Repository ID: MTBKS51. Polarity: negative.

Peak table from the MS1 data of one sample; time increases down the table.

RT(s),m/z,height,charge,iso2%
258,711.117,1.1e1,-,-
258,1033.387,1.1e1,-,-
259,321.156,1.2e1,-,-
259,115.924,1.2e1,-,-
260,518.169,4.8e1,-,-
260,206.977,1.4e1,-,-
260,519.165,1.3e1,-,-
261,162.983,1.1e1,-,-
261,943.344,4.5e1,-,-
261,183.020,1.5e1,-,-
262,441.286,5.6e1,-,-
262,591.178,5.2e1,-,-
262,740.228,3.3e1,-,-
262,959.325,1.9e1,-,-
262,784.163,1.0e1,-,-
262,103.920,1.5e1,-,-
262,100.936,6.0e0,-,-
263,119.038,1.3e1,-,-
263,103.925,9.1e0,-,-
263,179.060,4.7e1,-,-
263,501.164,4.0e1,-,-
263,101.027,3.0e1,-,-
263,161.045,2.9e1,-,-
263,853.141,2.7e1,-,-
263,113.026,2.4e1,-,-
263,611.199,2.3e1,-,-
264,449.147,1.6e1,-,-
264,143.038,1.4e1,-,-
264,532.131,1.3e1,-,-
264,697.210,3.4e1,-,-
264,563.084,2.3e1,-,-
264,134.990,1.1e1,-,-
264,797.348,1.0e1,-,-
265,102.954,2.1e1,-,-
265,839.338,6.1e0,-,-
266,777.251,3.0e1,-,-
266,118.999,1.1e1,-,-
267,223.065,2.0e1,-,-
267,174.885,6.1e0,-,-
268,631.222,1.3e1,-,-
268,178.979,1.2e1,-,-
268,829.318,5.0e1,-,-
268,828.304,3.9e1,-,-
268,617.274,1.8e1,-,-
268,115.922,1.4e1,-,-
268,812.310,1.1e1,-,-
268,973.343,9.1e0,-,-
269,206.980,1.8e1,-,-
269,593.145,1.0e1,-,-
270,137.012,4.8e1,-,-
271,723.900,9.1e0,-,-
271,332.018,6.4e1,-,-
271,981.093,2.3e1,-,-
272,957.148,6.2e1,1,-
272,576.981,5.8e1,-,-
272,751.015,4.3e1,-,-
272,980.111,4.1e1,-,-
272,445.050,4.0e1,-,-
272,545.057,3.7e1,-,-
272,532.984,3.4e1,-,-
272,154.054,3.0e1,-,-
272,1013.065,3.0e1,-,-
272,598.983,1.7e1,-,-
272,184.868,1.2e1,-,-
272,511.058,6.5e1,-,-
272,739.219,5.3e1,-,-
272,259.015,4.5e1,-,-
272,282.998,2.4e1,-,-
272,627.947,2.3e1,-,-
272,534.982,2.3e1,-,-
272,477.746,1.1e1,-,-
272,117.932,1.1e1,-,-
273,493.053,4.1e1,-,-
273,100.936,7.4e0,-,-
273,465.071,5.4e1,-,-
273,917.189,5.2e1,-,-
273,536.077,4.5e1,-,-
273,789.253,5.5e0,-,-
274,512.050,4.7e1,-,-
274,581.195,3.3e1,-,-
274,179.064,2.4e1,-,-
274,473.170,4.9e1,-,-
276,419.119,1.7e1,-,-
277,645.153,4.2e1,-,-
277,579.660,3.9e1,-,-
277,603.606,2.4e1,-,-
277,631.071,2.4e1,-,-
277,823.166,5.1e0,-,-
277,116.931,6.1e1,-,-
277,1055.239,1.6e1,-,-
277,591.181,1.6e1,-,-
277,690.241,1.1e1,-,-
277,750.014,7.9e0,-,-
278,183.014,2.0e1,-,-
278,721.250,1.9e1,-,-
279,975.369,4.9e1,-,-
279,183.021,1.7e1,-,-
280,115.921,1.4e1,-,-
280,153.094,1.0e1,-,-
280,152.904,5.8e0,-,-
280,427.200,4.5e1,-,-
280,839.272,9.2e0,-,-
282,510.192,3.2e1,-,-
282,103.925,1.0e1,-,-
283,162.900,6.1e0,-,-
283,117.928,1.1e1,-,-
283,159.897,8.1e0,-,-
284,161.044,1.9e1,-,-
284,103.921,1.2e1,-,-
284,799.300,1.2e1,-,-
284,146.935,6.1e0,-,-
284,161.051,2.8e1,-,-
285,113.030,7.1e0,-,-
286,585.205,3.2e1,-,-
286,586.216,1.6e1,-,-
286,183.019,1.2e1,-,-
286,100.936,1.1e1,-,-
287,555.198,1.4e1,-,-
287,207.016,3.6e1,-,-
287,371.114,3.5e1,-,-
287,937.317,5.1e0,-,-
288,463.148,6.4e1,-,-
288,517.067,1.6e1,-,-
289,387.166,5.1e1,-,-
289,505.135,4.6e1,-,-
289,345.120,4.4e1,-,-
289,754.237,3.2e1,-,-
289,225.117,2.8e1,-,-
289,808.268,9.1e0,-,-
290,701.207,1.4e1,-,-
290,524.225,8.2e0,-,-
290,162.987,1.7e1,-,-
292,199.099,5.8e1,-,-
292,102.952,2.5e1,-,-
293,193.054,5.5e1,-,-
293,474.157,4.7e1,-,-
293,195.069,1.9e1,-,-
293,478.054,1.1e1,-,-
294,807.316,6.0e1,-,-
294,740.078,3.9e1,-,-
294,1807.255,3.2e1,-,-
294,719.094,3.1e1,-,-
294,1466.153,5.8e1,-,-
294,1126.071,5.6e1,-,-
294,1042.209,4.3e1,-,-
294,238.054,3.8e1,-,-
294,805.033,3.6e1,-,-
294,1469.157,3.1e1,-,-
294,457.003,2.6e1,-,-
294,1155.064,1.9e1,-,-
295,178.067,6.2e1,-,-
295,207.030,5.4e1,-,-
295,764.058,5.3e1,-,-
295,357.144,4.3e1,-,-
295,768.052,4.2e1,-,-
295,480.017,3.5e1,-,-
295,617.055,3.4e1,-,-
295,151.045,3.0e1,-,-
295,135.046,2.4e1,-,-
295,115.924,2.2e1,-,-
295,1067.171,1.6e1,-,-
295,767.062,1.5e1,-,-
295,342.115,5.0e1,-,-
295,780.052,5.0e1,-,-
295,700.131,2.5e1,-,-
295,620.164,1.5e1,-,-
295,771.028,1.2e1,-,-
296,526.004,2.3e1,-,-
296,720.058,1.2e1,-,-
296,203.078,2.6e1,-,-
297,467.174,2.7e1,-,-
297,578.157,5.0e1,1,-
297,819.256,1.7e1,-,-
297,135.049,1.5e1,-,-
298,970.163,1.2e1,-,-
298,728.082,3.6e1,-,-
298,535.182,9.1e0,-,-
299,366.011,1.1e1,-,-
299,134.022,3.1e1,-,-
299,349.004,3.1e1,-,-
299,446.115,3.0e1,-,-
299,799.030,2.4e1,-,-
299,402.133,2.0e1,-,-
299,1096.127,1.4e1,-,-
299,203.073,1.3e1,-,-
299,746.029,1.2e1,-,-
300,143.954,3.9e1,-,-
300,748.051,2.2e1,-,-
300,187.942,4.2e1,-,-
300,774.027,1.6e1,-,-
301,615.237,1.6e1,-,-
302,564.041,9.8e0,-,-
302,696.134,6.1e0,-,-
303,593.003,5.0e1,-,-
303,145.936,1.5e1,-,-
303,753.227,3.2e1,-,-
303,949.302,1.1e1,-,-
304,618.084,2.1e1,-,-
304,699.102,1.0e1,-,-
304,728.016,7.1e0,-,-
